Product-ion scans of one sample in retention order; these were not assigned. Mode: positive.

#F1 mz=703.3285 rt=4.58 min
strong (>30%): 313.0562
medium (5-30%): 337.2539 192.0345 335.2397 267.0488 177.9999 474.2698 194.0498 267.0127 314.0584 315.0496 319.2503 338.2565 647.2816 209.1340 649.2952 476.2799 650.3022 667.2985 492.2772 199.1517 336.2431 142.0868 353.2496 665.2919 159.1184 316.1924 475.2708 639.3508 668.3051 456.2640
weak (<5%): 224.0056 355.2719 603.2563 295.0418 227.1796

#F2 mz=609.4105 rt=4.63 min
strong (>30%): 219.1362 84.0791 173.0932 337.2531 335.2408 255.1385
medium (5-30%): 553.3602 507.3225 301.1773 155.0823 173.1316 156.1025 509.3372 161.1342 571.3737 554.3752 104.0543 211.1497 175.1105 159.1176 573.3848 436.3186 86.0953 555.3768 213.1270 528.3473 157.1048 159.0801 199.1495 442.2905 131.0879 220.1392 239.1867 527.3541 176.1023 188.0748

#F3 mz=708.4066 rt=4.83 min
strong (>30%): 229.0846
medium (5-30%): 183.0786 230.0883
weak (<5%): 212.0576 337.2554 454.3351 472.3443 155.0836

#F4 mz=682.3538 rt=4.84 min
strong (>30%): 682.3550
medium (5-30%): 546.3105 201.0897 355.2667 292.0858 431.2771 530.3425 373.2798 337.2563 356.2668 547.3838 227.1051 564.3190 528.3060 465.2546 432.2821 450.7816 293.0822 447.2449 547.3142 177.1334 274.1091
weak (<5%): 147.1160 531.3516 120.0814 374.2820 207.1438 231.0679 273.1144 565.3261 149.1049 295.1248 474.3279 679.3914 429.2371 492.2699

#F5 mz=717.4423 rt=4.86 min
strong (>30%): 182.0945 717.4418 600.3625
medium (5-30%): 572.3685 327.1693 536.3485 573.3674 565.3494 564.3420 228.1029 554.3574 582.3665 183.0986 601.3704 138.1006 602.3708 328.1725 660.3965 537.3459 355.2640 618.3780 337.2493 699.4381
weak (<5%): 681.3895 147.1168 255.1441 682.4581 309.1558 473.7973 477.3333 555.3560 546.3069 319.2540 682.4185 683.7150 431.2758

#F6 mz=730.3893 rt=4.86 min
strong (>30%): 730.3884
medium (5-30%): 546.3134 142.0915 345.0178 337.2563 340.1086 530.3495 323.0943 319.2446 355.2679 687.4121 150.0586 205.1214 702.3850 698.3085 341.1178 477.7469 152.0700 157.1020 197.1355 356.2662 686.3899
weak (<5%): 543.3646 284.1660 219.2528 561.3812 505.7057 727.2853 118.0846 272.0551 643.1259 206.0428 298.9842 454.3303 466.1808 468.1741

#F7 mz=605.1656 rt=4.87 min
strong (>30%): 280.0676 441.0994 234.0247 216.0140 280.0305 190.0350 442.0990 352.0853 191.0192 262.0582
medium (5-30%): 191.0500 208.0443 308.0674 162.0361 397.1103 352.0511 218.0201 235.0216 337.2516 195.1017 236.0800 244.0446 163.0229 263.0332 279.0203 335.2441 353.0900 156.1032 165.0045 283.0507 220.0504 369.0751 217.0235 236.0417 282.0257 173.0148

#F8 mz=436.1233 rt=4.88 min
strong (>30%): 436.1208 318.0997 382.3117 128.1065 400.3193
medium (5-30%): 418.3302 213.1690 177.1316 175.1503 383.3178 434.3299 107.0842 364.1006 236.2037 199.1454 319.0979 161.1353 208.1725 187.1483 401.3276 159.1167 220.1727 337.2541 194.1586 253.1963 135.1169 209.1389 173.1406 246.0746 295.2078 196.1715 260.2036 157.1039 185.1333 191.1447 81.0676

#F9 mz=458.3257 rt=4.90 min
strong (>30%): 458.3263
medium (5-30%): 412.0572 417.2666 384.0674 319.0865 413.0626
weak (<5%): 109.0994 420.2853 232.0557 171.1162 380.6784 250.0517 413.2133 265.1093 427.2180 159.1202 399.1759 447.2405 85.0616 110.0689 202.0641 340.7381 443.1899 200.0897 290.2206 115.9607 296.0491 380.0689 81.0656 213.1681 402.2392 201.1625 325.0334 214.1782 269.0748 303.1758

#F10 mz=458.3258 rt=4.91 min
strong (>30%): 458.3257
medium (5-30%): 412.0692 417.2676 320.0862 418.2730 337.2668 272.0867 356.8779 270.0266 238.0395 414.0608
weak (<5%): 213.1737 384.0680 443.2278 159.1184 413.0691 91.0517 210.0743 443.1946 163.1164 143.1340 234.1598 336.0009 128.1055 340.0404 455.2637 90.0467 121.1030 128.0715 177.0894 227.1697 233.1544 270.1537 420.2699 87.9816 95.0834

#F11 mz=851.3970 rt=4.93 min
strong (>30%): 461.1244 337.2538 415.0774 415.1256 815.3743
medium (5-30%): 797.3634 280.0667 416.1220 326.0753 816.3865 769.3574 344.0778 370.0795 817.3808 369.0845 159.1201 799.3806 463.1314 338.2557 400.0982 459.3397 310.0514 319.2440 352.0832 805.1650 280.0237 436.1304 445.1065 182.0283 709.1730 462.1318 277.0385 282.0490 339.2664 398.0907 189.1280

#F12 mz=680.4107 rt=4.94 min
strong (>30%): 227.1056 273.1110
medium (5-30%): 183.0795 199.0744 228.1081 201.0889 111.0555 181.0624 274.1135 155.0814
weak (<5%): 155.0479 292.0830 109.0396 337.2568

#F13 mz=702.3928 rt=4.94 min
strong (>30%): 702.3954
medium (5-30%): 295.0921 557.3578 656.3414 657.3498 273.0556
weak (<5%): 584.3651 569.3539 558.3583 614.3471 183.0819 644.0181 656.3810 700.3999 229.1201 436.1221 361.2001 295.2053 273.1085 300.1364 337.2523 430.2940 585.3581 314.8906 565.1622 492.2874 567.2953 639.2360 613.9073 639.3307 659.2927 148.0430 158.9668 526.2277 642.2100 139.0856

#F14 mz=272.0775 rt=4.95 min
strong (>30%): 254.2481 256.2683
medium (5-30%): 217.8745 161.1391 81.0650 108.0880 255.2590 180.1484 127.0546 153.0545 102.0880 165.0886 230.2508 269.1004 133.0986 261.1728 140.9906 153.0290 133.9341

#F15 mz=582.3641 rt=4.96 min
strong (>30%): 456.3099 194.0500 457.3122 337.2569
medium (5-30%): 192.0871 355.2690 148.0433 159.1209 319.2426 109.0995 438.2990 175.1195 148.0612 320.2499 528.3295 458.3226 475.3229 187.1515 550.3121 225.1590 174.0802 548.3075 129.1033 161.1361 484.3023 156.0711 243.1738 474.3190 339.2668 474.3545 213.1655 338.2508 253.1729 474.5084 530.3091 173.1320

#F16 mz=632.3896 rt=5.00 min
strong (>30%): 242.1167 632.3903 182.0946
medium (5-30%): 243.1198 183.0976 110.0717 214.0858 596.3741 170.0928 614.3734 138.1056 615.3849
weak (<5%): 524.3442 198.1261 506.3293

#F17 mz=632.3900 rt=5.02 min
strong (>30%): 242.1160 632.3904
medium (5-30%): 182.0931 243.1184 614.3829 138.1055 170.0955 110.0700 596.3673 615.3792
weak (<5%): 183.0975 542.3544 214.0891

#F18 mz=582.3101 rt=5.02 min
strong (>30%): 194.0515 148.0446
medium (5-30%): 335.2393 196.0995 337.2614 147.1192 319.2459 353.2496 336.2450 213.1281 355.2673 317.2232 163.1139 195.0497 187.1534 159.1176 528.2819 530.2982 529.2776 241.1651 137.0596 199.1496 293.1942 227.1476 531.2897 175.1137 179.0701 211.1499 136.0747 104.9994 227.1824 225.1625 209.1348
weak (<5%): 135.1173 197.1382 249.1601

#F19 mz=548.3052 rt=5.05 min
strong (>30%): 545.3644 194.0499 148.0446 337.2565
medium (5-30%): 546.3675 319.2469 161.1343 338.2547 195.0534 159.1156 189.1304 227.1454 107.0858 104.9987 325.2642 225.1644
weak (<5%): 177.1239 356.2710 531.2933 157.1029 197.1300 109.0998 263.1886 237.1670 530.2885 241.1611 413.2717 147.1198 355.2592 175.1104 133.1027 196.0438 527.3547 215.1467 231.1808 242.1629

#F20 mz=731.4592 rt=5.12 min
strong (>30%): 182.0951 731.4578
medium (5-30%): 600.3640 544.3595 341.1852 572.3673 554.3555 601.3638 183.0990 582.3548 602.3765 536.3485 564.3530 110.0711 295.1786
weak (<5%): 167.0843 228.0988 138.1031 573.3770 545.3750 537.3534 555.3601 601.4087 713.4437 714.4502

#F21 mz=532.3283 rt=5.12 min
strong (>30%): 337.2575 530.3454 132.0286 319.2461 159.1173 338.2578 132.0652 147.1185 223.1486
medium (5-30%): 187.1508 119.0867 173.1370 263.1826 143.0869 320.2465 269.1907 105.0685 121.1020 129.0688 255.1823 213.1679 157.1041 132.1013 178.0762 160.0606 199.1481 215.1808 131.0900 149.0982 179.1423 283.2007 309.2634 163.1157 227.1450 189.1261 487.3657

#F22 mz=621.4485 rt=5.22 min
strong (>30%): 540.0073 477.9896 558.0186 393.9707
medium (5-30%): 475.9945 413.9818 455.9912 415.9751 331.9568 351.9646 187.1102 541.0052 457.9874 416.9643 86.0948 289.9476 371.9723 395.9733 391.9774 269.9405 411.9839 542.0079 311.9511
weak (<5%): 353.9538 426.3307 478.9810 329.9568 290.9363 602.0239 204.9738 125.9907 352.9477 354.9439 245.9384 291.9463 159.1155

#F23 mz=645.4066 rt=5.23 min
strong (>30%): 645.4103 643.4254 256.1310
medium (5-30%): 628.3865 182.0956 412.2851 512.3430 142.0992 458.2459 503.3480 235.1878 598.3350 551.7717 597.9412 552.3350 597.3489 390.1342 466.2656 608.3777 463.9680 135.1155 187.1128 117.0625 278.0904 565.1904 592.2842 642.3957 274.0930 387.2535 254.1076 242.1116 95.0599 590.3580 329.1961 337.2555 484.3324

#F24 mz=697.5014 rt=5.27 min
strong (>30%): 355.2659 337.2559 373.2749 445.3322
medium (5-30%): 487.3573 356.2692 427.3247 338.2589 319.2453 374.2772 446.3417 470.3502 469.3413 488.3503 428.3362 505.3586
weak (<5%): 159.1213 309.2593 203.1443 195.1393 161.1366

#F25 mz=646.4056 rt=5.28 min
strong (>30%): 256.1327 646.4078 182.0942
medium (5-30%): 628.3911 208.1007 257.1339 254.1086 110.0701 184.1114 183.0982 644.4373 239.1062 629.4025 610.3749
weak (<5%): 643.4247 167.0882 138.1031 212.1470

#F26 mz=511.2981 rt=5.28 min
strong (>30%): 337.2566 161.1345 241.0357 159.1197
medium (5-30%): 338.2593 213.1679 147.1186 475.2706 355.2662 458.2737 319.2473 149.1327 175.1146 227.1803 162.1391 320.2464 476.2751 177.1280 135.1180 105.0682 298.1481 189.1297 243.0310 255.1803 295.2424 191.1445 119.0866 173.1332 253.1958 187.1162 457.2683 151.9827 263.1837 107.0853 171.1177 227.1523

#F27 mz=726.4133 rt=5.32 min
strong (>30%): 159.0936
medium (5-30%): 188.0763 513.3442 187.0893 234.0705 337.2561 541.3557 90.9770 205.0986 550.3810 560.3562 190.9288 503.1945 176.0669 189.0789 514.3530 197.1321 299.1257 451.2470 486.3061 183.0770 104.0564 386.2331 532.3782 614.2816 121.0999 292.0111 298.9499 495.3132 523.3350 537.2849 531.3560 213.1322 393.1476 515.3599 522.2919

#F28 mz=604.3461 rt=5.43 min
strong (>30%): 604.3469
medium (5-30%): 196.0610 431.2804 486.3198 214.0699 432.2839 486.2719
weak (<5%): 216.0332 411.2474 413.2662 488.2862 514.3109 168.0636 602.3378 487.2800 433.2965 586.3414 319.2455 586.2819 488.3322 148.0534 252.9733 274.0927 130.0556 511.3396 162.1346 218.0314 429.2370 588.2978 601.3346 241.0997 217.0336 123.0789 169.9838 219.0430 355.2666

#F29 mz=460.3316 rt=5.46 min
strong (>30%): 337.2550 161.1346 355.2661 175.1178 84.0800 147.1165 319.2462 256.1944 199.1504 242.1798 157.1074
medium (5-30%): 251.1880 201.1693 309.2186 79.0545 229.1593 451.3371 158.0944 173.1339 200.1512 119.0883 169.1050 175.1503 125.0998 177.1315 209.1331 159.1214 225.1652 424.3281 107.0856 185.1343 105.0716 160.1241 191.1481 244.1846 145.1007

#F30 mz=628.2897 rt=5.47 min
strong (>30%): 628.2900 582.2474
medium (5-30%): 583.2497 191.9768 242.1200 337.2533 453.2630
weak (<5%): 238.0146 469.2396 510.2678 538.2673 502.3364 539.2510 585.2520 119.0867 120.0808 147.1169 166.0897 511.2576 331.9664 584.2454 224.0591 155.0857 445.2255 520.3411 87.9763 106.0523 176.0246 177.1256 231.1767 171.1143 130.0650 95.0864 247.1179 356.2776 467.1664

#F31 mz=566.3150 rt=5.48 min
strong (>30%): 148.0443 337.2553
medium (5-30%): 338.2596 355.2696 147.1199 149.0497 175.1508 194.0495 85.0619 161.1319 319.2451 229.1573 255.2095 356.2654 135.1182 149.1300 123.0818 209.1369 107.0850 199.1564 121.0978 373.2714 159.1185 182.1087 225.1624 263.1830 530.2985 309.2607 150.0478 419.6512 143.0837 269.8808 223.1522 253.1929 397.2059 146.1042

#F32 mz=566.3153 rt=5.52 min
strong (>30%): 148.0440 337.2579
medium (5-30%): 159.1167 355.2647 161.1340 211.1525 147.1179 243.1727 123.0824 189.1346 530.2969 157.1032 338.2567 209.1315 239.1845 104.0529 199.1540 145.1007 252.1903 155.0873 148.0060 175.1152 173.1311 95.0827 229.1676 195.1175 186.1401 319.2403 109.0648 430.6994 277.1992 143.0917 160.1323 214.1694 107.0917 109.0995

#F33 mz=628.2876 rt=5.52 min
strong (>30%): 628.2887
medium (5-30%): 582.2497 583.2515 191.9737 469.2403
weak (<5%): 539.2458 453.2616 338.2620 337.2520 511.2662 584.2433 171.1160 239.0184 238.0183 454.2610 132.1042 319.2538 534.0408 182.0824 297.0884 355.2677 402.2337 165.0576 209.9834 90.9749 252.0018 625.0513 176.1155 197.1376 278.2055 575.3177 607.3429 368.6775 460.2799 592.4031 165.1600

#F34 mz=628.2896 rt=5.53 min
strong (>30%): 628.2884
medium (5-30%): 582.2465 583.2507 238.0174 469.2392 191.9721 584.2500
weak (<5%): 182.0837 538.2548 338.2563 120.0805 510.2625 189.1296 224.0934 492.2741 148.0441 125.0946 453.2713 102.1243 203.1209 356.2734 457.2740 593.2502 625.0433 320.2461 412.0282 470.2525 336.2384 428.0829 80.9444 468.8136 174.0211 174.1295 196.0757 123.0410 188.1552

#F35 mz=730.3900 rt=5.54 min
strong (>30%): 730.3893 267.0978
medium (5-30%): 686.3923 296.1146 617.3517 340.1095 250.0851 687.4036 618.3561 341.1192 224.0956 628.2875 528.3281 123.0431 267.0514 280.2135 687.4816 323.0838 327.9060 728.5051 193.0875 105.0469 255.2129 140.0695 282.2034 429.2621 140.0558 197.0813 219.1196
weak (<5%): 130.0831 338.2585 254.1146 486.1995 95.0846 313.1527 371.0459

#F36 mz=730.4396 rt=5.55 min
strong (>30%): 730.4402
medium (5-30%): 267.0977 617.3530 686.4055 326.1769 296.1147 137.0577 682.9086 342.1173 443.9600 400.2194 452.2834
weak (<5%): 471.8311 600.3530 264.9235 272.0074 671.6369 573.1953 341.1640 355.1617 677.3378 173.0617 340.1109 618.3446 221.1370 248.0879 630.3095 435.1779 542.1647 552.1924 239.1008 469.2265 528.3490 142.0556 490.2359 319.2449

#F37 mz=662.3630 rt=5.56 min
strong (>30%): 228.1005 182.0940
medium (5-30%): 198.0780 337.2547 152.0719 159.1173 355.2660 224.0953 229.1048 181.0515 110.0700 272.0902 147.1197 319.2431 528.2966 560.3031 182.0610 624.3585 606.3426 136.0525 175.1501 224.0569 356.2722
weak (<5%): 173.1333 161.1360 227.1462 145.0999 338.2562 213.1644 175.1139 578.3112 280.1201 225.0642 105.0694 107.0841 93.0682

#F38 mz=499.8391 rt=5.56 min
strong (>30%): 201.0893 337.2528
medium (5-30%): 355.2653 269.1717 354.2742 147.1194 202.0925 155.0829 105.0680 159.1189 309.2638 161.1355 223.1562 225.1732 319.2423 338.2607 160.1222 177.1302 197.1314 241.1722 246.1683 112.0488 182.1655 123.0813 166.1221 209.1328 279.1949 286.1396 358.7411 425.2795 427.2385 100.0749 192.0178 309.1983 336.2152 340.2466

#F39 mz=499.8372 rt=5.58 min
strong (>30%): 201.0890 337.2512
medium (5-30%): 355.2609 354.2816 459.2731 137.0344 202.0939 227.1479 155.0831 372.3002 269.1704 145.1001 100.0715 159.1241 303.6780 230.1639 364.7293 338.8067 187.1507 460.2768 415.9941 309.2668 165.1283 482.7592 178.0897 219.1234 267.1755 382.0653 200.1534 433.3215 443.2685 80.9445 204.0670 281.1830 156.0890 205.1729

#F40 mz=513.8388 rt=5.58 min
strong (>30%): 229.0857 183.0774
medium (5-30%): 337.2552 161.1348 201.0849 230.0893 355.2611 336.2384 155.0811 81.0684 159.1197 430.2955 241.1641 107.0845 338.2805 105.0694 320.2505 157.0619 319.2510 155.0461 163.1164 173.1316 355.2961 353.2526 169.0633 185.1376 309.1084 310.2603 284.1830
weak (<5%): 279.2054 293.1713 405.7644 145.0995 311.1832 354.2581 453.2487

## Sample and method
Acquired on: maXis
This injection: method: maXis Q-ToF LC-MS/MS; material: synthetic conjugated bile acid mixture (bile acids CA, CDCA, DCA, HDCA, UDCA, muricholic acids with amino acids); run type: standard
Study: Synthetic Conjugated Bile Acid Mixtures qtof
